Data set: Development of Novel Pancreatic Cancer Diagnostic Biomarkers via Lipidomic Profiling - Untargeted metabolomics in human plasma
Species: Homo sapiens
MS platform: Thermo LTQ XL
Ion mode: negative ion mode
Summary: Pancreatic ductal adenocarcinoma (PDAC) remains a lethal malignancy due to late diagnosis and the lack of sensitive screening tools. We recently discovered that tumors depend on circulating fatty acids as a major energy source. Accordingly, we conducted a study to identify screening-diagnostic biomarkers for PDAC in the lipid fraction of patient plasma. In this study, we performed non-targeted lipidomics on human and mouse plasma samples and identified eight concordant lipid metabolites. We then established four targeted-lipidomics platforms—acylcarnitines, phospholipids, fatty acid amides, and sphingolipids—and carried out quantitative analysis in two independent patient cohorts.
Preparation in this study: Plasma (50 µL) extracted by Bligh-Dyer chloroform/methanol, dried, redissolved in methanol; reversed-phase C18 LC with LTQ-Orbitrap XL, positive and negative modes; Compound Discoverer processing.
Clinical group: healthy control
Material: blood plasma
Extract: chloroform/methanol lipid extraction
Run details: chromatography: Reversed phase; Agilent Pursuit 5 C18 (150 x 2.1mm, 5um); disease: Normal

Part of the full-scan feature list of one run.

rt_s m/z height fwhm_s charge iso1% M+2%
74 248.959 4.3e5 5 - - -
74 89.024 3.0e5 12 - - -
74 157.011 3.7e5 9 - - -
74 128.979 2.9e5 3 - - -
74 129.055 2.2e5 5 - - -
77 103.040 2.5e5 6 - - -
78 146.983 2.9e5 6 - - -
78 201.057 2.2e5 2 - - -
78 269.087 3.5e5 7 - - -
79 167.021 3.1e5 9 - - -
80 266.803 1.0e5 12 - - -
80 152.883 2.7e5 22 - - -
80 150.886 2.6e5 22 - - -
80 268.800 1.9e5 23 - - -
80 210.842 1.7e5 23 - - -
80 108.902 1.4e5 6 - - -
80 208.845 1.3e5 18 - - -
80 270.797 1.2e5 11 - - -
80 284.774 1.2e5 6 - - -
83 129.055 4.1e5 5 - - -
87 423.183 1.3e5 4 - - -
88 160.842 8.2e5 36 - - -
88 162.839 7.6e5 37 - - -
88 164.836 2.5e5 26 - - -
98 343.993 8.8e4 13 - - -
100 197.807 3.8e5 36 - - -
100 195.810 3.0e5 35 - - -
100 199.804 1.8e5 35 - - -
104 343.994 8.6e4 4 - - -
106 410.220 2.1e6 13 1 22 31
106 420.249 2.0e6 9 1 24 -
106 374.244 2.9e5 9 - - -
106 91.004 2.0e5 39 - - -
108 164.847 2.1e5 8 - - -
109 239.092 1.7e5 7 - - -
113 164.927 1.1e5 5 - - -
116 233.860 6.3e4 4 - - -
118 154.898 8.9e4 10 - - -
122 164.907 9.7e4 2 - - -
125 191.107 2.5e5 6 - - -
125 104.954 1.8e5 72 - - -
125 168.989 1.3e5 94 - - -
125 255.821 1.3e5 14 - - -
125 257.818 1.1e5 13 - - -
125 219.845 1.1e5 18 - - -
125 293.175 3.4e5 7 - - -
125 212.978 2.3e5 74 - - -
125 164.927 1.3e5 38 - - -
125 343.993 1.0e5 46 - - -
125 329.151 9.7e4 4 - - -
125 221.842 7.4e4 9 - - -
131 218.873 5.8e4 4 - - -
133 390.238 2.7e5 7 - - -
133 329.232 1.3e5 19 - - -
133 91.004 1.3e5 7 - - -
133 160.915 7.5e4 25 - - -
134 426.215 1.7e5 7 - - -
134 228.902 8.6e4 60 - - -
136 230.899 5.6e4 39 - - -
141 296.889 5.7e4 36 - - -
141 154.974 5.6e4 51 - - -
141 129.055 4.8e4 4 - - -
148 267.123 8.1e4 6 - - -
153 240.928 4.7e4 28 - - -
158 265.147 2.4e5 10 - - -
164 233.154 1.1e5 7 - - -
164 112.985 1.1e6 97 - - -
164 174.956 1.5e5 86 - - -
164 238.931 1.5e5 57 - - -
164 170.944 1.1e5 71 - - -
164 306.918 8.4e4 46 - - -
164 242.942 8.0e4 52 - - -
164 232.914 4.2e4 6 - - -
172 239.164 5.4e4 4 - - -
176 321.173 5.8e4 6 - - -
177 239.066 6.7e4 4 - - -
178 311.167 1.0e5 15 - - -
184 315.253 6.9e4 3 - - -
187 459.282 3.1e5 7 1 24 -
187 449.253 1.6e5 6 - - -
188 391.295 4.0e6 6 1 26 3
188 427.271 6.4e5 6 1 23 31
194 241.180 8.1e4 4 - - -
195 250.144 8.9e5 5 1 15 -
195 293.178 3.2e5 6 - - -
195 180.972 2.7e5 79 - - -
195 325.183 1.8e5 10 - - -
195 170.944 7.7e4 21 - - -
195 242.943 6.7e4 21 - - -
195 154.974 5.4e4 29 - - -
200 306.918 6.9e4 22 - - -
200 384.934 4.4e4 26 - - -
203 323.170 3.4e5 5 - - -
203 248.959 3.1e5 70 - - -
203 313.141 1.9e5 5 - - -
203 297.242 1.8e5 7 - - -
203 316.947 1.3e5 37 - - -
203 277.165 7.9e4 5 - - -
203 315.139 6.7e4 3 - - -
205 339.198 1.4e5 11 - - -
